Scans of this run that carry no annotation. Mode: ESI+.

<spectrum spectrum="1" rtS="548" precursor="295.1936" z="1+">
<mz_array>278.2179 277.2988 253.2237 252.2761 245.2034 235.2138 233.9875 221.1892 213.2019 199.0063 197.2328 165.2153 163.1684 81.1136</mz_array>
<intensity_array>394 773 98 1000 84 506 63 122 68 172 88 92 137 94</intensity_array>
</spectrum>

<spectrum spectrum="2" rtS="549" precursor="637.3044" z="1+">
<mz_array>581.3001 581.2343 525.2418 525.1740 469.1162 393.0866 353.1879 337.0239 297.1252 241.0626 165.0312</mz_array>
<intensity_array>336 1000 99 428 53 206 709 86 81 50 102</intensity_array>
</spectrum>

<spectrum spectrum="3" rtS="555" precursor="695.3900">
<mz_array>695.3938 637.3404 581.2784 353.1872</mz_array>
<intensity_array>512 1000 156 55</intensity_array>
</spectrum>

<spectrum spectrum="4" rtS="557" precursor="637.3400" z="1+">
<mz_array>637.3421 581.2843 581.2040 525.2228 525.1552 469.1572 393.0862 353.1877 297.1252 241.0625 229.0990 165.0311</mz_array>
<intensity_array>1000 936 98 225 51 21 38 993 128 71 25 144</intensity_array>
</spectrum>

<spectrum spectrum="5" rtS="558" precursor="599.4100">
<mz_array>599.4019 543.1899 221.1807 220.1775 219.1741 177.1120 164.1148 163.1113 133.0856</mz_array>
<intensity_array>25 31 405 1000 917 29 23 33 75</intensity_array>
</spectrum>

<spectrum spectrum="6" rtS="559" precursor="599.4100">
<mz_array>582.3436 581.5206 580.8469 526.2280 525.0828 221.1130 220.1263 219.1513</mz_array>
<intensity_array>407 241 60 82 35 348 1000 894</intensity_array>
</spectrum>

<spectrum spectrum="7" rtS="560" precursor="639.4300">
<mz_array>583.2949 583.2192 582.2911 582.2141 527.2437 527.1783 526.2274 363.1705 355.1935 354.1909 353.1881 298.1285 242.0658 165.0306</mz_array>
<intensity_array>1000 283 225 46 76 157 83 57 335 439 261 30 21 51</intensity_array>
</spectrum>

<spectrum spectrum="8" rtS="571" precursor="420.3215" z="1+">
<mz_array>420.3270 245.3089 182.0620 181.0583 181.0261 122.0298 121.0258 109.1011 95.0850</mz_array>
<intensity_array>161 21 51 1000 229 27 538 29 51</intensity_array>
</spectrum>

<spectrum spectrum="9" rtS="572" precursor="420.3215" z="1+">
<mz_array>403.2558 402.3381 401.2572 379.4244 377.3178 364.2881 363.1235 361.2914 360.1338 335.9618 334.9398 278.2442 181.0259 121.0905</mz_array>
<intensity_array>1000 954 181 331 156 178 164 435 423 180 376 162 785 195</intensity_array>
</spectrum>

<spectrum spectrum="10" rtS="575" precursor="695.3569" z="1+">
<mz_array>695.3592 678.0408 677.2928 659.2247 657.4372 639.3875 637.3752 636.5562 635.3066 621.3436 609.9387 457.1239 414.2141 184.0625</mz_array>
<intensity_array>1000 60 154 58 48 58 191 51 107 74 60 133 58 168</intensity_array>
</spectrum>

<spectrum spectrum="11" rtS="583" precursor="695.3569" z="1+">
<mz_array>690.0447 678.4919 677.4888 676.3761 663.6497 659.6303 657.4892 637.4501 635.8861 635.0723 613.3912 610.7488 609.8723 184.1107</mz_array>
<intensity_array>287 561 594 292 249 416 482 920 318 433 261 426 298 1000</intensity_array>
</spectrum>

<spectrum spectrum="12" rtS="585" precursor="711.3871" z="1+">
<mz_array>653.3361 621.3101 597.2737 448.1730 447.1692 370.1856 369.1823 181.0260</mz_array>
<intensity_array>57 60 33 41 302 136 1000 47</intensity_array>
</spectrum>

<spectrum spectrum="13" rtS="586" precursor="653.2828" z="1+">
<mz_array>598.2224 597.2166 542.1605 541.1574 486.0972 448.1726 447.1700 410.0661 409.0632 370.1860 369.1814 330.0999 329.0968 99.0260</mz_array>
<intensity_array>1000 130 464 150 31 56 32 92 94 60 46 69 91 32</intensity_array>
</spectrum>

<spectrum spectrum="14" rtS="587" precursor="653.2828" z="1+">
<mz_array>637.2519 622.2767 598.1705 597.1688 542.1070 541.0963 448.1069 447.1192 370.1397 369.1773</mz_array>
<intensity_array>366 33 1000 292 66 35 235 181 792 653</intensity_array>
</spectrum>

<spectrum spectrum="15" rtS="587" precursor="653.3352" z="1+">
<mz_array>621.3101 597.2181 541.1574 447.1693 409.0629 369.1824 353.1880 329.0969 267.1507 181.0260 147.1168</mz_array>
<intensity_array>61 294 160 301 44 1000 20 44 32 213 26</intensity_array>
</spectrum>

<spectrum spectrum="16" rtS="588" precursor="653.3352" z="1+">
<mz_array>621.3029 597.1965 541.1441 447.1561 369.8525 369.1884</mz_array>
<intensity_array>24 465 31 274 24 1000</intensity_array>
</spectrum>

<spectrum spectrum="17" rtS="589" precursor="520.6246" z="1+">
<mz_array>462.4983 309.2784 145.0714 143.0807 133.0864</mz_array>
<intensity_array>202 1000 121 61 46</intensity_array>
</spectrum>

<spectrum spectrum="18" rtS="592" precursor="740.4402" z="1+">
<mz_array>653.3406 621.3108 447.1690 369.1824 184.0737 181.0261</mz_array>
<intensity_array>64 59 299 1000 153 75</intensity_array>
</spectrum>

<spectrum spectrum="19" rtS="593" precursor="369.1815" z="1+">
<mz_array>351.1690 350.3214 327.1433 313.2414 310.1952 309.1995 295.2633 281.1934 180.9993 147.0629 109.1223</mz_array>
<intensity_array>85 42 23 53 76 204 30 22 1000 34 21</intensity_array>
</spectrum>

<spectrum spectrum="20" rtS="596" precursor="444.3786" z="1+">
<mz_array>427.3597 426.3365 402.2062 388.2469 387.0736 386.1751 385.1087 384.3779 359.0484 343.2511 342.2949 325.3400 324.2281 216.8394</mz_array>
<intensity_array>275 262 47 55 82 79 169 85 73 79 1000 95 61 54</intensity_array>
</spectrum>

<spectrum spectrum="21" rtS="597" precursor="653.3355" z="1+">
<mz_array>653.3372 621.3107 597.2733 447.1690 369.1822 353.1871 267.1501 181.0259 147.1169</mz_array>
<intensity_array>141 60 68 335 1000 40 33 235 23</intensity_array>
</spectrum>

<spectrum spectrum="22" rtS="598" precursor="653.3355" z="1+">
<mz_array>621.2970 597.2590 596.5142 447.1247 369.1746</mz_array>
<intensity_array>24 212 23 262 1000</intensity_array>
</spectrum>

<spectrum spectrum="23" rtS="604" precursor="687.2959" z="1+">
<mz_array>687.2969 631.2342 575.1718 519.1096 387.1484 331.0859 239.0464 198.9920</mz_array>
<intensity_array>229 1000 771 138 655 228 25 192</intensity_array>
</spectrum>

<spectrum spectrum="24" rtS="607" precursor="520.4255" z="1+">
<mz_array>503.2806 502.2990 484.3152 462.4543 461.2764 435.2865 332.0777</mz_array>
<intensity_array>569 107 43 86 1000 27 31</intensity_array>
</spectrum>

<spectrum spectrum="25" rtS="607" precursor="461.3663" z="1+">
<mz_array>401.3461 400.3400 223.1379 206.1111 205.1051 204.0988 192.0957 191.1117 164.1007 163.1167 163.0947 162.1105 136.1059 134.0903</mz_array>
<intensity_array>200 48 602 976 1000 60 41 81 45 649 37 193 35 40</intensity_array>
</spectrum>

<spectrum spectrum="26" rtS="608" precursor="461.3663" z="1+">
<mz_array>443.3679 442.3555 429.3531 428.4172 401.3604 400.3926 223.1392 222.2721 206.0996 205.1352 204.1489 163.1464</mz_array>
<intensity_array>161 113 702 280 195 73 1000 77 164 220 26 31</intensity_array>
</spectrum>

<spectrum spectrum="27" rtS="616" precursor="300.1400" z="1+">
<mz_array>300.1377 283.2505 282.1960 265.2922 264.1204 262.0627 258.1823 243.1905 241.0813 240.2772 233.1288 227.2701 216.1872 201.1878</mz_array>
<intensity_array>1000 353 107 17 22 15 55 15 28 28 16 47 36 15</intensity_array>
</spectrum>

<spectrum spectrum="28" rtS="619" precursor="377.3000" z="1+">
<mz_array>360.2047 359.3054 260.9702 245.2286 229.1113 195.2048 135.1146 131.9978 116.1179 102.1171 92.0504 87.0782 86.0464 85.0258</mz_array>
<intensity_array>208 237 44 39 40 55 148 699 65 128 486 96 235 1000</intensity_array>
</spectrum>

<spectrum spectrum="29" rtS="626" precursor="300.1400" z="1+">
<mz_array>283.1976 282.2596 264.0563 258.1697 257.1298 255.1898 245.1374 244.1388 241.1548 237.2546 228.0661 215.0569 206.9839 168.1591</mz_array>
<intensity_array>1000 519 46 163 262 78 57 81 71 67 144 74 60 125</intensity_array>
</spectrum>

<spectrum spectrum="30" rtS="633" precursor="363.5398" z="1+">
<mz_array>307.1272 300.1313 170.2013 90.1261</mz_array>
<intensity_array>394 182 203 1000</intensity_array>
</spectrum>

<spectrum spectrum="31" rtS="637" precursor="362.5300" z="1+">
<mz_array>345.4195 306.1249 302.1532 250.0621 212.0784 211.0753 204.9396 156.1386 128.9529 90.1262</mz_array>
<intensity_array>113 1000 104 313 426 294 191 218 107 183</intensity_array>
</spectrum>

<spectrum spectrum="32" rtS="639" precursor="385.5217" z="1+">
<mz_array>368.3095 367.2837 349.1222 329.1023 327.1867 326.2086 324.9548 301.0944 285.3010 255.2115 251.2778 250.2216 226.8144 133.0545</mz_array>
<intensity_array>125 719 106 224 247 1000 637 143 111 106 117 235 114 262</intensity_array>
</spectrum>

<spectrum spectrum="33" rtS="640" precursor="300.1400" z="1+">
<mz_array>285.2378 283.2718 282.1064 267.1978 264.1646 258.2218 255.2581 245.2181 244.1802 241.1800 240.0674 188.2352 168.1365 86.0205</mz_array>
<intensity_array>76 1000 493 80 119 123 110 164 98 178 187 57 65 76</intensity_array>
</spectrum>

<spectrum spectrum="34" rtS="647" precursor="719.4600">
<mz_array>702.3156 663.2759 646.3491 645.4672 590.2820 534.2155 533.2725 192.1225 191.1010</mz_array>
<intensity_array>1000 117 177 59 21 26 25 26 34</intensity_array>
</spectrum>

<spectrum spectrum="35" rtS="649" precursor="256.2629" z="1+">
<mz_array>239.0719 238.2704 235.1563 214.9909 214.0540 203.2597 196.9734 195.9915 195.0571 158.1719 144.1338 137.1357 107.1036 102.1178</mz_array>
<intensity_array>829 1000 313 505 589 230 496 699 264 228 257 254 231 743</intensity_array>
</spectrum>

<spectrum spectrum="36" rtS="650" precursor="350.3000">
<mz_array>332.2398 218.1601 171.1247 144.1586 143.0926</mz_array>
<intensity_array>41 820 1000 57 55</intensity_array>
</spectrum>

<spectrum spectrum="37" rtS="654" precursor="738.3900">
<mz_array>738.3826 721.5295 720.5680 702.4176 681.3066 680.3182 678.4943 653.2352 549.2823 548.2302 521.3068 520.2108 493.4160 302.1598</mz_array>
<intensity_array>1000 26 36 19 17 28 84 30 41 299 17 79 21 34</intensity_array>
</spectrum>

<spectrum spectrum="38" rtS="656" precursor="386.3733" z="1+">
<mz_array>386.3764 377.7009 369.2570 368.4253 350.1863 341.2838 331.2120 330.3844 328.8330 327.2711 326.2752 301.9231 300.9247 107.0512</mz_array>
<intensity_array>1000 219 781 658 414 168 278 287 219 180 960 170 146 215</intensity_array>
</spectrum>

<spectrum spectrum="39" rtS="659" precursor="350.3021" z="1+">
<mz_array>332.2863 218.1010 171.0842 144.0743 142.9946 117.1176 115.0882</mz_array>
<intensity_array>48 956 1000 47 61 22 30</intensity_array>
</spectrum>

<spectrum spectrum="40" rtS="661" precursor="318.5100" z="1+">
<mz_array>255.5145 207.2930 143.2341 141.1740 127.2398 124.1297 111.2490 106.1337 95.1644</mz_array>
<intensity_array>323 314 278 33 472 73 925 55 1000</intensity_array>
</spectrum>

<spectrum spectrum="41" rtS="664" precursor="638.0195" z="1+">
<mz_array>612.4617 610.7193 582.2451 581.2423 526.1841 525.1796 394.0864 393.0849 337.0206 261.0421 197.7823 141.9642</mz_array>
<intensity_array>35 28 1000 934 312 403 86 246 97 47 29 32</intensity_array>
</spectrum>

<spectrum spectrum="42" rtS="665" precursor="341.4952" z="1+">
<mz_array>338.4187 324.2505 323.1703 309.2261 305.1256 299.2039 285.3527 283.0729 282.1691 281.2081 271.2206 186.0627 141.1283 88.1152</mz_array>
<intensity_array>1000 136 864 193 227 416 524 190 155 693 172 140 134 626</intensity_array>
</spectrum>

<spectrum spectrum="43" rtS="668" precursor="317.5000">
<mz_array>298.7220 289.0350 282.2657 275.1971 259.3021 257.1947 223.2776 205.2079 171.1635 134.8696 124.0886 109.1411</mz_array>
<intensity_array>555 343 162 444 260 149 307 1000 150 530 268 447</intensity_array>
</spectrum>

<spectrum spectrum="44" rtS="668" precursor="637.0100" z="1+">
<mz_array>581.2421 525.1797 469.1165 393.0862 337.0233 279.0540 261.0431</mz_array>
<intensity_array>1000 369 41 163 72 26 49</intensity_array>
</spectrum>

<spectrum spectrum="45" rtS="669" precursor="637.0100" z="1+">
<mz_array>581.2469 525.2330</mz_array>
<intensity_array>1000 33</intensity_array>
</spectrum>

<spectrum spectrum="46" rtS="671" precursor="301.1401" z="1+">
<mz_array>301.1441 284.2442 283.1894 282.1355 265.1375 257.2339 256.3073 245.1294 241.0743 240.2842 204.1659 201.1880 189.0629 161.1657</mz_array>
<intensity_array>1000 25 102 13 12 11 19 28 26 160 12 12 10 12</intensity_array>
</spectrum>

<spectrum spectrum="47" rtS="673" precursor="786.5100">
<mz_array>675.7315 644.6118 533.2239 525.0173 440.6679 435.2502 413.2663 374.2072 311.2940 213.1919 197.2091 190.8898 152.8476 120.9664</mz_array>
<intensity_array>133 143 589 142 149 1000 260 609 304 150 142 194 153 350</intensity_array>
</spectrum>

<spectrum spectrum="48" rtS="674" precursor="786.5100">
<mz_array>769.6505 768.4094 750.4930 740.7659 729.3569 728.6486 704.5544 702.0679 701.2168 568.1594 533.2002 469.3957 468.2405 374.2695</mz_array>
<intensity_array>241 92 69 73 69 207 115 59 98 114 1000 59 164 171</intensity_array>
</spectrum>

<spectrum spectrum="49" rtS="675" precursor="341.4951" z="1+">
<mz_array>324.3237 323.2268 299.2461 285.2817 281.2374 267.3175 257.1837 243.0861 237.1430 229.1834 223.2086 186.9826 184.9113 173.1009</mz_array>
<intensity_array>392 1000 421 940 423 482 590 450 339 335 348 378 374 382</intensity_array>
</spectrum>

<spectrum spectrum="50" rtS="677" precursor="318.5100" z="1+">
<mz_array>271.2592 240.1117 182.1889 170.2199 153.1128 150.0753 128.1126 112.1362 111.0789 98.1208 96.0621 95.1012 92.1263 79.0568</mz_array>
<intensity_array>152 69 95 129 69 57 72 81 983 60 115 1000 66 105</intensity_array>
</spectrum>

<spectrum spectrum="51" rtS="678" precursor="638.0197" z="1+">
<mz_array>582.2453 581.2420 526.1839 525.1791 470.1108 469.1145 394.0885 393.0859 337.0233 331.2475 330.2474 329.2418 323.2258 311.2921</mz_array>
<intensity_array>977 1000 329 353 25 38 74 227 106 41 68 40 40 58</intensity_array>
</spectrum>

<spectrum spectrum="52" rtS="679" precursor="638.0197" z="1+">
<mz_array>629.1771 620.3265 582.1939 581.2015 525.1186</mz_array>
<intensity_array>43 27 775 1000 40</intensity_array>
</spectrum>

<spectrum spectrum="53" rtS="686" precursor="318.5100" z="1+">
<mz_array>263.1342 262.2488 233.2334 165.1913 148.1867 138.1763 124.1064 112.0457 111.1454 95.1147</mz_array>
<intensity_array>28 27 32 52 79 48 158 47 926 1000</intensity_array>
</spectrum>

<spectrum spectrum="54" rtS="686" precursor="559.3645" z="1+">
<mz_array>542.3836 541.4643 540.5319 527.7724 524.5001 523.0786 503.2563 501.1928 498.9977 495.7373 474.4422 447.2876 429.1939 240.8358</mz_array>
<intensity_array>353 505 126 74 104 149 1000 269 152 76 145 155 161 111</intensity_array>
</spectrum>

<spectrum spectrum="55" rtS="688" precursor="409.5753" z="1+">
<mz_array>376.6554 138.1282 110.0916 109.1026 108.1021</mz_array>
<intensity_array>401 37 20 1000 52</intensity_array>
</spectrum>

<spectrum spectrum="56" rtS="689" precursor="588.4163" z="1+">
<mz_array>571.3693 570.3907 569.4713 552.2530 551.5156 544.3818 530.4703 528.3311 503.9822 503.1566 502.5081 501.2756 456.3773 304.8338</mz_array>
<intensity_array>1000 841 599 328 266 306 668 833 446 706 345 473 282 278</intensity_array>
</spectrum>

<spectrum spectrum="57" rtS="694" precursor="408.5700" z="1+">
<mz_array>347.9542 109.1112 108.1075</mz_array>
<intensity_array>77 1000 457</intensity_array>
</spectrum>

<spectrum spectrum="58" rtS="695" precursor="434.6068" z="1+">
<mz_array>134.1335 133.1274 116.1007</mz_array>
<intensity_array>1000 24 24</intensity_array>
</spectrum>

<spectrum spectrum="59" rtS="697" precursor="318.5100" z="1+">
<mz_array>286.2211 271.3419 172.1960 133.1331 127.1461 126.1134 111.1429 108.1258 95.0990 80.9927</mz_array>
<intensity_array>47 71 38 65 466 58 1000 106 779 31</intensity_array>
</spectrum>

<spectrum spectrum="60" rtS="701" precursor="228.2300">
<mz_array>211.2655 210.1962 209.1932 200.1631 193.2241 192.1444 187.1123 184.0763 175.1685 172.1121 170.1377 169.1877 130.1749 102.0875</mz_array>
<intensity_array>777 569 132 121 786 173 180 66 198 114 129 74 111 1000</intensity_array>
</spectrum>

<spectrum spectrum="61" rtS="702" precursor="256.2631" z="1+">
<mz_array>239.9443 239.2066 238.2458 228.0923 221.2370 220.1681 200.1833 197.1715 169.0994 165.1720 137.1114 135.1621 102.1318 81.0899</mz_array>
<intensity_array>79 1000 575 44 395 72 43 114 73 42 69 86 135 60</intensity_array>
</spectrum>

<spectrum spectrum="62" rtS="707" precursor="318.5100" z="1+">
<mz_array>299.9143 238.0336 169.1908 137.1570 105.1222 96.0448 77.0871</mz_array>
<intensity_array>837 214 348 403 482 530 1000</intensity_array>
</spectrum>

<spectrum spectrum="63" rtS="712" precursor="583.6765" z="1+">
<mz_array>574.3951 566.5131 565.5114 553.3190 547.4081 545.4543 527.2291 526.3951 525.7399 524.7702 523.2419 498.8656 493.5060 219.2162</mz_array>
<intensity_array>151 124 413 94 161 102 261 216 1000 291 136 517 280 459</intensity_array>
</spectrum>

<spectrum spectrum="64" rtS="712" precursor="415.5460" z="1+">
<mz_array>115.0209</mz_array>
<intensity_array>1000</intensity_array>
</spectrum>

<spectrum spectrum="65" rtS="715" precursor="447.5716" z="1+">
<mz_array>430.1489 392.1403 391.1760 290.2408 148.1602 147.0465 128.0416 105.1050 104.0831</mz_array>
<intensity_array>51 45 28 47 285 1000 111 42 122</intensity_array>
</spectrum>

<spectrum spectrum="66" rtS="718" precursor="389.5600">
<mz_array>90.1187 89.0572</mz_array>
<intensity_array>32 1000</intensity_array>
</spectrum>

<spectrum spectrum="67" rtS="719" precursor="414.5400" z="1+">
<mz_array>302.1115 301.1747 115.0594 114.1328</mz_array>
<intensity_array>21 32 1000 40</intensity_array>
</spectrum>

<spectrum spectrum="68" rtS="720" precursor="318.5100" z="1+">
<mz_array>299.6808 288.2292 283.0232 257.1676 256.3109 175.1867 157.2016 137.0047 128.1033 123.1668 105.0340</mz_array>
<intensity_array>332 197 170 218 207 1000 219 385 168 173 625</intensity_array>
</spectrum>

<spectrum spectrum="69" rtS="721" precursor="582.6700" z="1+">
<mz_array>565.5104 564.7335 563.8716 547.5173 546.5033 527.2553 526.2354 525.2391 524.5751 523.2466 522.2193 498.3323 497.2091 311.3019</mz_array>
<intensity_array>431 202 125 142 98 287 1000 244 266 287 200 207 228 193</intensity_array>
</spectrum>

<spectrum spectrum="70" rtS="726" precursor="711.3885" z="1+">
<mz_array>693.4201 692.7906 675.3216 653.3291 651.2412 626.6068 625.7460 623.5582 611.4047 505.4127</mz_array>
<intensity_array>41 22 29 1000 41 39 26 22 21 21</intensity_array>
</spectrum>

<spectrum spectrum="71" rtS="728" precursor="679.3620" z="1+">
<mz_array>662.4977 661.3024 635.6097 623.4247 620.7374 611.2117 596.9048 594.2523 580.9666 567.6323 561.2029 501.4007 367.3243 284.2795</mz_array>
<intensity_array>1000 542 451 145 95 87 114 395 224 224 230 110 105 120</intensity_array>
</spectrum>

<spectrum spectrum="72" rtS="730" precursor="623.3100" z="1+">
<mz_array>623.3162 567.2546 435.1595 434.1568 433.1536 379.0973 378.0949 377.0907 321.0290 296.1126 244.9972 189.1636 148.1199 147.1166</mz_array>
<intensity_array>1000 10 114 160 75 10 16 14 8 10 18 9 11 21</intensity_array>
</spectrum>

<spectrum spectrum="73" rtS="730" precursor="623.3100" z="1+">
<mz_array>567.2979 566.3035 511.3037 510.2343 455.2414 435.2011 434.2063 433.1788 378.1235 377.1682 337.2236 336.3046 273.3376 271.1916</mz_array>
<intensity_array>1000 324 309 222 66 456 777 423 104 95 66 96 63 68</intensity_array>
</spectrum>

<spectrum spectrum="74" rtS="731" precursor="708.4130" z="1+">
<mz_array>708.4064 691.5229 690.3813 666.1354 650.6780 622.3869 621.2517 620.2291 594.3245 587.6903 566.3621 549.3972 520.4274 502.9453</mz_array>
<intensity_array>576 311 246 117 367 668 1000 122 339 386 70 220 67 156</intensity_array>
</spectrum>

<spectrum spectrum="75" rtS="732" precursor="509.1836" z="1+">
<mz_array>509.1900 453.1015 397.0765 279.1033 223.0468</mz_array>
<intensity_array>109 1000 49 85 118</intensity_array>
</spectrum>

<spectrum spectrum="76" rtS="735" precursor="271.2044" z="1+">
<mz_array>215.1024 213.1694 187.2101 159.1064</mz_array>
<intensity_array>1000 24 36 371</intensity_array>
</spectrum>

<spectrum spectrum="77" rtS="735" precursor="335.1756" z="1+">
<mz_array>305.1823 283.2152 281.1125 279.0988 277.0862 271.1787 253.2356 243.1825 223.0611 215.1490 213.1228 204.9937 197.1435 193.1095</mz_array>
<intensity_array>39 25 88 1000 75 415 24 470 223 102 82 41 29 30</intensity_array>
</spectrum>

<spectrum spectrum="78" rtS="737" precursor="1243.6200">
<mz_array>623.3002 622.2644 621.3044 566.2531 510.2218 509.1461</mz_array>
<intensity_array>630 1000 600 21 22 25</intensity_array>
</spectrum>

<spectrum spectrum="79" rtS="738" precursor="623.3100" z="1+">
<mz_array>623.3165 511.1919 510.1875 455.1275 435.1597 434.1572 433.1538 378.0953 280.1177 279.1133 272.2099 244.9967 223.0514 147.1168</mz_array>
<intensity_array>1000 27 14 11 113 127 47 18 14 11 12 12 12 16</intensity_array>
</spectrum>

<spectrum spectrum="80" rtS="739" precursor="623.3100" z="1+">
<mz_array>567.2076 566.2524 511.1702 510.1703 435.1130 434.1255 337.1847 336.1805 335.1042 273.1816 272.1790 271.1811 242.2087 241.2141</mz_array>
<intensity_array>1000 253 296 161 52 64 72 83 67 49 98 54 43 43</intensity_array>
</spectrum>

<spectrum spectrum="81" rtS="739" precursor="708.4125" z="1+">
<mz_array>691.5225 674.1761 670.3628 669.2363 651.1381 649.6807 647.8647 645.2552 622.3842 621.3936 578.4202 554.1805 531.7503 457.2772</mz_array>
<intensity_array>411 158 204 75 70 251 121 180 1000 915 124 112 266 127</intensity_array>
</spectrum>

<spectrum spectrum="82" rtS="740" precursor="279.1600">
<mz_array>227.0832 223.0519 215.1432 205.0416 197.1311 159.0808 149.0233</mz_array>
<intensity_array>44 914 141 85 43 44 1000</intensity_array>
</spectrum>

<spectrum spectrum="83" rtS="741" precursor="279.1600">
<mz_array>223.0288 215.2407 205.0500 204.0413 166.9955 149.0489</mz_array>
<intensity_array>198 77 1000 26 62 236</intensity_array>
</spectrum>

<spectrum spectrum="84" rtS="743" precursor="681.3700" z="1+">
<mz_array>672.9155 663.9769 663.2208 643.3574 639.4021 623.3650 622.3341 621.2708 618.0169 596.3684 595.5892 563.2097 500.5815 496.3509</mz_array>
<intensity_array>130 63 166 84 85 147 1000 524 65 123 66 62 57 66</intensity_array>
</spectrum>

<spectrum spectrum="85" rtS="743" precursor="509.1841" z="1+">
<mz_array>453.1086 397.0638 279.0978 223.0257</mz_array>
<intensity_array>1000 48 77 118</intensity_array>
</spectrum>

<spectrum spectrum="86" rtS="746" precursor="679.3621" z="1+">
<mz_array>662.4105 661.4146 658.0383 649.5886 643.0683 635.2856 622.2961 621.3295 619.3567 594.2650 539.0950 527.4273 508.0226 344.3654</mz_array>
<intensity_array>1000 725 177 153 226 155 122 240 359 112 160 122 122 125</intensity_array>
</spectrum>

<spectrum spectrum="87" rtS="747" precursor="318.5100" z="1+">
<mz_array>300.3110 290.1091 275.9966 261.0917 256.3174 232.9762 190.2121 165.2082 134.1234 128.0637 127.1527 108.0747</mz_array>
<intensity_array>237 225 158 88 100 196 99 189 105 124 1000 151</intensity_array>
</spectrum>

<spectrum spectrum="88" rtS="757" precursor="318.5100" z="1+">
<mz_array>300.1033 275.9598 258.9872 236.2315 232.8759 190.2290 138.1811 127.1240 124.0563 112.0918 111.1299 109.1286 95.1053 77.1030</mz_array>
<intensity_array>123 96 66 57 64 95 77 403 136 84 917 90 1000 51</intensity_array>
</spectrum>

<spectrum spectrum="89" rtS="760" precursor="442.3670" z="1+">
<mz_array>425.1693 424.2430 406.2477 385.2232 384.3372 383.0204 382.1975 368.9931 357.0682 330.2128 316.2649 313.1313 306.2571 219.1744</mz_array>
<intensity_array>295 518 96 125 94 122 251 1000 366 79 59 568 103 72</intensity_array>
</spectrum>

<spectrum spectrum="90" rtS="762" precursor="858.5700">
<mz_array>841.4871 840.4522 826.8596 822.4422 816.3705 815.1985 814.3003 800.1531 799.1747 798.1335 781.6472 773.8646 773.0914 661.7057</mz_array>
<intensity_array>588 517 559 383 324 322 433 966 286 611 386 517 1000 401</intensity_array>
</spectrum>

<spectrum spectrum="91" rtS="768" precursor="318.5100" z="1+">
<mz_array>300.1198 258.1201 234.0555 232.9547 153.1749 122.1513 111.1096 108.1203 106.1402 96.1340 95.1098 93.1089 90.1071 79.1126</mz_array>
<intensity_array>110 62 76 73 91 110 985 103 85 71 1000 84 106 81</intensity_array>
</spectrum>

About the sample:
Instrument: LTQ Velos ETD
Study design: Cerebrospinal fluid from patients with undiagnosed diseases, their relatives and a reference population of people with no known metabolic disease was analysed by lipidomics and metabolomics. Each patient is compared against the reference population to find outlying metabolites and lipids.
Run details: run type: pooled QC; method: LC-MS/MS lipidomics, positive mode
Dataset: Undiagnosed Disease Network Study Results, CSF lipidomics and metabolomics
